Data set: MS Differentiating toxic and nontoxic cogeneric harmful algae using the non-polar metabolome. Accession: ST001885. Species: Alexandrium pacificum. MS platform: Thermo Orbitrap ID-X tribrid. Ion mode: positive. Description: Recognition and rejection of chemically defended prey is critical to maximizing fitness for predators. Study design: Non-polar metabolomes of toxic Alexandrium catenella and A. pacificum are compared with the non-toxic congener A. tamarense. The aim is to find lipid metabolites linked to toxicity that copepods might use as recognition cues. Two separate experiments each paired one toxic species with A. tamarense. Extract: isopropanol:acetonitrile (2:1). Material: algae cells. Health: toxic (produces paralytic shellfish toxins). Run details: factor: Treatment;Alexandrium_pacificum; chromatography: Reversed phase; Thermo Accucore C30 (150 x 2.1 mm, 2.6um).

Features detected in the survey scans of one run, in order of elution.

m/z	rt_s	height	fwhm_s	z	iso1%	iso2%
724.513	213	5.2e5	4	-	-	-
588.462	213	4.6e5	7	-	-	-
367.336	214	6.2e5	4	-	-	-
736.594	215	1.3e6	4	1	67	-
1099.639	215	8.4e5	4	1	71	-
843.581	215	6.0e5	3	-	-	-
842.578	215	5.2e5	5	-	-	-
807.574	215	2.8e6	4	1	44	-
762.528	215	1.6e6	4	1	45	-
173.448	215	1.3e6	5	-	-	-
808.050	215	6.0e5	6	-	-	-
821.270	215	5.9e5	6	-	-	-
956.630	215	5.4e5	6	-	-	-
750.528	216	1.2e6	4	1	43	-
609.451	216	9.4e5	4	-	-	-
173.449	216	9.2e5	7	-	-	-
614.478	216	6.7e5	5	-	-	-
672.520	216	6.6e5	6	-	-	-
591.441	216	5.3e5	7	1	56	-
900.560	217	2.3e6	5	1	50	-
654.509	217	2.2e6	4	1	58	-
840.635	217	3.7e6	4	1	58	19
631.433	217	2.6e6	4	1	41	-
889.576	217	2.3e6	6	1	57	16
700.551	218	1.0e6	6	1	39	-
718.562	218	8.9e5	5	-	-	-
912.652	218	6.7e5	5	-	-	-
602.478	218	5.6e5	4	-	-	-
655.493	218	5.0e5	4	-	-	-
677.475	218	4.7e5	4	-	-	-
747.502	218	1.3e6	4	1	46	-
1495.085	218	1.0e6	4	1	92	45
553.390	218	5.7e5	4	-	-	-
576.466	219	2.3e6	4	1	29	-
748.549	219	1.7e6	4	1	37	25
849.583	219	1.2e6	7	1	61	16
726.567	219	5.4e5	3	-	-	-
966.682	220	2.5e6	3	1	71	18
698.499	220	1.8e6	4	1	49	12
604.461	220	1.6e6	4	1	37	-
618.513	220	1.5e6	4	1	29	-
726.531	220	1.3e6	4	1	54	-
1203.844	220	1.1e6	3	1	84	46
758.614	220	1.1e6	3	1	64	-
632.528	220	1.0e6	4	1	32	-
423.431	220	7.3e5	10	1	36	-
702.567	220	6.4e5	5	1	47	-
782.593	220	5.9e5	3	1	40	-
648.523	220	1.9e6	3	1	42	-
768.578	220	1.5e6	3	1	65	-
635.467	220	1.2e6	4	1	59	16
940.687	220	1.1e6	7	-	-	-
617.456	220	6.6e5	3	1	32	-
623.536	220	6.4e5	7	1	50	-
547.403	220	6.3e5	3	1	46	-
333.242	220	5.1e5	3	-	-	-
1115.780	220	4.9e5	3	1	49	-
692.525	221	1.0e6	4	1	45	-
411.431	221	9.0e5	4	1	32	-
789.539	221	5.6e5	4	1	43	-
1227.844	222	1.2e6	3	1	77	32
692.567	222	1.1e6	4	1	42	9
801.607	222	9.4e5	4	-	-	-
1315.908	222	8.6e5	4	1	87	45
669.449	222	8.2e5	4	1	62	-
941.691	222	7.5e5	6	-	-	-
914.620	222	6.8e5	6	1	42	49
659.467	222	1.5e6	4	1	68	14
385.274	222	4.9e5	4	-	-	-
703.505	223	1.3e6	5	1	54	-
697.423	223	1.0e6	5	1	48	-
858.645	223	2.1e6	10	1	51	17
1339.908	223	1.8e6	3	1	91	50
924.692	223	1.2e6	7	1	85	19
688.491	223	7.6e5	4	1	52	-
774.531	223	4.8e5	4	-	-	-
651.640	223	4.7e5	3	1	37	-
812.544	224	1.5e6	3	1	42	13
1149.654	224	1.3e6	4	1	54	24
478.389	224	9.3e5	9	1	36	-
695.486	224	6.0e5	10	1	61	-
679.491	224	4.7e5	10	1	64	-
766.547	225	7.2e5	5	1	45	-
1044.668	225	2.2e6	5	1	48	-
717.526	226	1.2e6	4	1	41	-
649.551	226	6.2e5	5	-	-	-
492.405	226	5.3e5	8	-	-	-
416.373	226	5.2e5	8	-	-	-
436.342	226	1.3e6	8	-	-	-
792.563	226	6.9e5	6	1	49	19
838.619	226	5.3e5	4	1	62	-
937.586	227	6.5e5	3	1	59	-
627.460	227	5.2e5	3	-	-	-
655.505	227	5.0e5	3	1	53	-
932.630	227	3.6e6	4	1	51	22
611.467	227	2.1e6	4	1	39	-
1243.909	227	1.5e6	2	1	79	-
636.520	227	8.4e5	5	1	35	-
593.457	227	8.3e5	4	-	-	-
907.558	227	7.1e5	3	-	-	-
842.651	227	6.9e5	2	-	-	-
1075.638	227	6.3e5	2	1	63	-
649.423	227	5.0e5	2	1	48	-
1433.045	228	1.4e6	2	-	-	-
1435.051	228	7.8e5	2	-	-	-
881.610	229	2.7e6	5	1	68	-
564.619	229	6.7e5	3	-	-	-
687.534	229	1.0e6	7	1	58	-
808.098	230	8.4e5	5	-	-	-
770.553	230	4.9e5	3	-	-	-
1622.181	231	2.4e6	4	1	115	77
807.083	231	1.6e6	4	-	-	-
794.202	231	1.6e6	4	-	-	-
549.488	231	1.1e6	4	-	-	-
1611.691	231	1.0e6	3	2	98	-
795.191	231	9.8e5	4	-	-	-
1850.891	231	6.8e5	7	-	-	-
1610.187	231	1.3e6	4	1	62	75
784.558	231	4.9e5	4	-	-	-
173.448	232	2.3e6	6	-	-	-
721.502	232	9.4e5	5	-	-	-
1501.173	232	8.0e5	3	-	-	-
200.276	232	5.0e5	6	-	-	-
813.193	232	4.6e5	4	-	-	-
173.449	232	1.7e6	5	-	-	-
824.592	232	1.7e6	8	-	-	-
602.478	233	2.0e6	6	1	35	-
764.544	233	2.0e6	4	1	38	-
744.599	233	1.9e6	4	1	54	-
396.420	233	9.7e5	5	-	-	-
644.476	233	7.6e5	3	-	-	-
729.571	233	4.8e5	2	-	-	-
661.483	234	3.8e6	3	1	41	-
1481.069	234	2.4e6	3	1	86	108
333.242	234	1.3e6	4	-	-	-
928.636	234	9.9e5	4	1	55	-
666.510	234	4.7e5	3	-	-	-
1343.940	234	2.5e6	3	1	89	40
726.531	234	2.3e6	4	1	34	-
782.593	234	1.6e6	3	1	50	-
385.274	234	7.1e5	3	-	-	-
334.246	234	6.9e5	2	-	-	-
573.488	234	5.9e5	4	1	49	-
776.546	234	5.7e5	3	-	-	-
690.509	235	3.6e6	4	1	51	14
762.528	235	3.1e6	4	1	44	-
705.520	235	1.2e6	4	-	-	-
751.452	235	5.4e5	3	1	46	-
700.442	235	4.6e5	4	-	-	-
768.562	236	1.1e6	4	1	45	-
852.677	236	7.7e5	4	-	-	-
726.588	236	7.6e5	3	1	34	-
748.513	236	5.2e5	5	-	-	-
570.488	236	4.8e5	4	-	-	-
765.539	237	2.1e6	4	1	42	12
588.499	237	1.5e6	4	1	45	-
635.503	237	5.4e5	4	1	38	-
793.571	237	5.9e5	3	-	-	-
952.666	238	3.0e6	4	1	70	20
982.646	238	1.9e6	5	1	54	14
839.528	238	1.2e6	4	1	44	15
471.404	238	2.6e6	4	1	30	6
488.431	238	2.2e6	4	1	30	-
558.509	238	1.3e6	3	1	34	-
383.331	238	5.8e5	4	1	34	-
798.646	238	4.9e5	4	1	40	-
644.492	239	1.5e6	5	1	38	9
493.386	239	1.1e6	4	1	27	-
728.604	239	8.4e5	7	1	56	-
878.693	239	5.8e5	4	1	36	-
661.518	239	5.4e5	4	1	35	-
752.567	239	3.1e6	4	1	44	13
895.844	239	1.3e6	3	1	53	26
522.597	240	9.7e5	3	1	37	-
483.500	240	7.1e5	5	1	32	-
791.578	240	5.8e5	6	1	50	-
714.507	240	5.7e5	5	1	35	-
447.428	241	2.6e6	4	1	24	-
936.991	241	2.2e6	4	1	69	22
469.484	241	1.9e6	5	1	31	-
498.536	241	1.8e6	5	1	48	7
815.724	241	1.6e6	6	-	-	-
794.578	241	9.7e5	5	1	71	25
871.868	241	9.2e5	4	1	64	30
951.006	241	8.0e5	3	1	49	-
1061.922	241	7.5e5	4	1	92	51
882.615	241	7.2e5	4	1	80	27
1083.904	241	6.8e5	4	1	66	22
540.583	241	5.1e5	4	1	44	-
1035.906	241	5.6e5	3	1	67	25
659.465	242	2.3e6	5	1	47	13
633.449	242	1.7e6	4	1	44	10
1007.872	242	1.2e6	4	1	73	24
985.891	242	8.6e5	4	1	67	35
649.519	242	8.1e5	4	1	44	27
822.586	242	7.0e5	4	-	-	-
1035.964	242	4.7e5	4	1	71	-
583.433	242	3.6e6	4	1	35	9
633.506	242	2.0e6	4	1	36	-
682.541	242	1.3e6	6	1	53	16
575.503	242	1.1e6	5	1	36	-
632.493	242	1.1e6	6	1	40	-
561.451	242	9.2e5	4	1	32	-
606.509	242	8.7e5	6	1	48	-
744.562	242	8.6e5	4	1	38	-
543.441	242	6.1e5	4	1	36	-
604.515	242	6.0e5	3	1	28	-
1143.877	242	5.6e5	4	1	90	-
590.478	242	4.6e5	5	-	-	-
823.604	243	2.6e6	4	1	48	17
656.582	243	2.0e6	5	1	48	10
656.525	243	1.1e6	5	1	37	-
808.651	243	1.0e6	4	1	59	-
816.727	243	8.8e5	6	1	45	-
842.651	243	7.0e5	4	1	58	-
998.289	243	5.9e5	3	1	71	53
908.631	243	3.5e6	4	1	54	16
675.534	243	2.1e6	4	1	48	10
658.508	243	1.6e6	4	1	43	-
913.586	243	6.6e5	4	1	61	-
660.520	243	5.1e5	3	1	38	-
631.491	244	2.1e6	9	-	-	-
760.557	244	7.8e5	8	-	-	-
640.494	244	6.0e5	5	-	-	-
839.492	244	5.1e5	6	1	47	-
852.635	244	5.0e5	4	1	63	-
840.586	245	1.0e6	3	1	43	24
752.604	245	7.9e5	3	1	53	-
1607.077	245	4.8e5	4	1	109	49
817.510	246	1.9e6	6	1	46	11
604.494	246	1.5e6	4	1	48	9
1194.818	246	8.8e5	4	1	67	26
682.598	246	4.8e5	6	1	44	-
674.536	247	1.8e6	4	1	31	-
1641.129	247	8.4e5	4	1	122	51
359.258	247	8.3e5	4	1	22	-
1111.937	247	5.8e5	3	1	80	43
834.666	247	4.8e5	4	1	69	-
609.509	247	2.6e6	6	1	50	9
696.614	247	1.8e6	6	1	43	14
451.462	247	1.1e6	4	1	38	-
1499.046	247	1.1e6	3	1	97	55
591.498	247	9.6e5	6	1	46	24
924.692	247	7.9e5	6	1	55	28
669.488	247	6.7e5	4	1	52	-
778.560	247	5.6e5	6	-	-	-
701.550	247	5.5e5	4	1	43	-
702.567	247	4.9e5	6	1	57	-
687.498	248	2.0e6	4	1	53	14
731.536	248	1.8e6	5	1	40	-
1395.971	248	1.2e6	4	1	109	48
710.629	248	9.7e5	7	1	45	-
632.494	248	7.0e5	4	-	-	-
385.274	248	5.7e5	4	1	31	-
653.547	248	4.9e5	7	1	33	-
708.556	248	1.4e6	4	1	42	-
794.578	249	1.8e6	4	-	-	-
588.499	249	1.2e6	4	1	39	-
780.562	249	9.5e5	3	1	43	17
725.454	249	6.6e5	6	1	46	-
752.544	249	1.5e6	5	1	40	12
367.336	249	8.2e5	4	1	30	-
652.551	249	6.8e5	6	1	52	-
679.671	249	5.2e5	7	-	-	-
570.488	249	4.7e5	4	-	-	-
658.541	250	1.5e6	8	1	42	-
680.582	250	6.6e5	6	-	-	-
778.547	250	6.4e5	4	1	43	-
700.551	250	5.8e5	7	-	-	-
613.483	250	5.3e5	4	-	-	-
949.568	250	5.1e5	4	1	62	-
843.526	250	4.6e5	3	-	-	-
800.528	250	7.5e5	4	1	51	19
780.562	250	7.1e5	2	-	-	-
714.588	251	8.5e5	5	-	-	-
930.645	252	1.3e6	4	1	59	18
958.677	252	1.2e6	5	1	58	29
764.625	252	1.2e6	4	1	37	11
1014.739	252	8.3e5	4	1	68	30
413.266	252	5.7e5	5	-	-	-
790.538	252	5.7e5	4	1	34	-
425.447	252	3.6e6	5	1	30	5
628.494	252	1.9e6	6	1	39	-
512.551	252	1.8e6	4	1	40	9
602.478	252	1.2e6	6	1	42	-
1000.723	252	1.2e6	4	1	67	-
526.567	252	1.1e6	4	1	41	-
633.449	252	4.9e5	4	1	40	-
780.596	253	5.2e5	5	1	50	-
764.544	253	6.8e5	4	1	43	-
766.583	253	5.1e5	6	1	63	-
635.465	254	1.8e6	8	1	37	10
636.520	254	5.9e5	5	1	50	-
576.499	255	1.3e6	4	1	46	12
790.641	255	5.5e5	4	1	51	-
609.449	256	2.1e6	5	1	47	9
625.551	256	1.7e6	4	1	42	-
714.588	256	1.3e6	4	1	41	12
587.467	256	8.0e5	3	-	-	-
750.603	256	5.8e5	4	1	45	31
173.448	256	5.4e5	4	-	-	-
779.554	256	5.1e5	4	-	-	-
638.608	256	4.6e5	6	1	58	-
663.499	257	3.3e6	4	1	50	9
1347.971	257	2.5e6	4	1	106	53
335.258	257	1.6e6	4	1	32	-
701.454	257	1.4e6	5	1	38	15
645.488	257	1.1e6	4	1	58	10
1271.940	257	1.1e6	4	1	77	52
784.630	257	1.0e6	4	1	56	20
802.619	257	1.0e6	4	1	43	-
775.533	257	2.7e6	4	1	45	10
707.536	257	1.6e6	6	1	47	-
632.525	257	1.2e6	6	1	46	-
753.468	257	6.2e5	5	-	-	-
778.560	258	5.9e5	4	1	47	42
690.507	258	2.8e6	4	1	43	8
810.573	258	2.0e6	4	1	62	14
768.635	258	1.7e6	5	1	45	16
827.599	258	1.3e6	4	1	52	14
798.609	258	6.1e5	5	1	47	-
924.692	258	5.0e5	6	1	69	-
651.567	259	2.6e6	7	1	45	10
970.682	259	2.4e6	5	1	58	17
1352.041	259	5.0e5	4	1	94	42
694.505	260	1.2e6	4	-	-	-
717.581	260	6.1e5	4	1	52	-
668.619	260	6.6e5	4	1	41	-
716.487	260	5.6e5	3	1	34	-
602.514	260	5.2e5	5	1	39	-
633.524	261	1.5e6	4	1	46	-
675.571	261	1.9e6	4	1	42	-
689.586	261	1.2e6	4	1	37	-
588.466	262	3.1e6	4	1	39	8
677.583	262	1.5e6	4	1	50	15
828.635	262	1.4e6	4	1	51	-
720.599	262	5.8e5	4	1	45	-
1402.056	263	1.1e6	3	1	99	36
718.541	263	7.9e5	4	1	44	-
1448.003	263	3.1e6	4	1	107	59
706.541	263	2.5e6	4	1	41	-
695.504	263	1.5e6	4	1	53	15
800.619	263	9.5e5	6	1	55	-
801.621	263	7.1e5	2	-	-	-
654.567	263	5.3e5	8	1	52	-
563.486	263	4.6e5	4	-	-	-
713.514	264	3.8e6	4	1	46	17
757.552	264	3.4e6	5	1	46	-
894.682	264	2.5e6	4	1	59	17
814.635	264	1.1e6	5	1	50	-
772.587	264	8.6e5	4	1	50	-
762.573	264	8.6e5	4	1	42	-
626.535	264	7.8e5	9	1	46	-
828.577	264	6.6e5	4	-	-	-
562.483	264	6.4e5	4	-	-	-
579.510	264	6.3e5	4	-	-	-
439.462	264	5.4e5	5	-	-	-
756.556	264	4.6e5	2	-	-	-
385.274	264	2.9e6	4	1	27	-
751.470	264	1.8e6	7	1	42	-
715.566	264	1.7e6	4	1	42	-
698.539	264	7.4e5	4	1	40	-
173.448	264	7.2e5	4	-	-	-
1443.047	264	6.2e5	4	1	119	89
803.483	264	5.3e5	7	1	56	-
786.603	264	5.1e5	6	1	72	-
540.535	264	4.7e5	7	-	-	-
1297.955	265	1.7e6	5	1	84	41
1002.739	265	1.3e6	5	1	72	35
701.586	265	1.1e6	5	1	37	-
592.650	265	9.3e5	4	1	50	-
774.547	265	5.3e5	4	-	-	-
932.661	265	2.7e6	4	1	60	27
614.481	265	2.1e6	5	1	46	-
563.467	265	1.7e6	6	-	-	-
608.525	265	1.4e6	6	1	45	-
1325.003	265	9.6e5	5	1	104	48
677.619	265	9.4e5	4	1	54	-
1016.755	265	9.0e5	4	1	78	34
1303.021	265	6.6e5	4	1	112	43
965.600	265	4.8e5	5	1	73	-
545.456	266	1.5e6	6	1	42	-
960.692	266	9.1e5	5	1	78	-
635.572	266	8.6e5	5	1	43	-
659.539	266	8.4e5	6	-	-	-
594.509	267	7.0e5	4	1	35	-
1147.909	268	2.1e6	4	1	85	39
605.525	268	1.6e6	10	1	37	-
1180.021	268	1.2e6	3	1	92	39
1174.956	268	1.0e6	4	1	75	30
1072.699	268	7.2e5	3	1	47	-
627.507	268	7.1e5	4	-	-	-
650.583	268	5.8e5	5	1	53	-
766.559	268	3.4e6	6	1	41	10
733.645	268	1.2e6	4	1	43	19
369.352	268	1.1e6	7	-	-	-
679.562	268	8.7e5	4	1	44	-
564.470	268	6.9e5	7	-	-	-
691.562	268	5.7e5	3	1	39	-
749.533	268	5.4e5	6	1	45	-
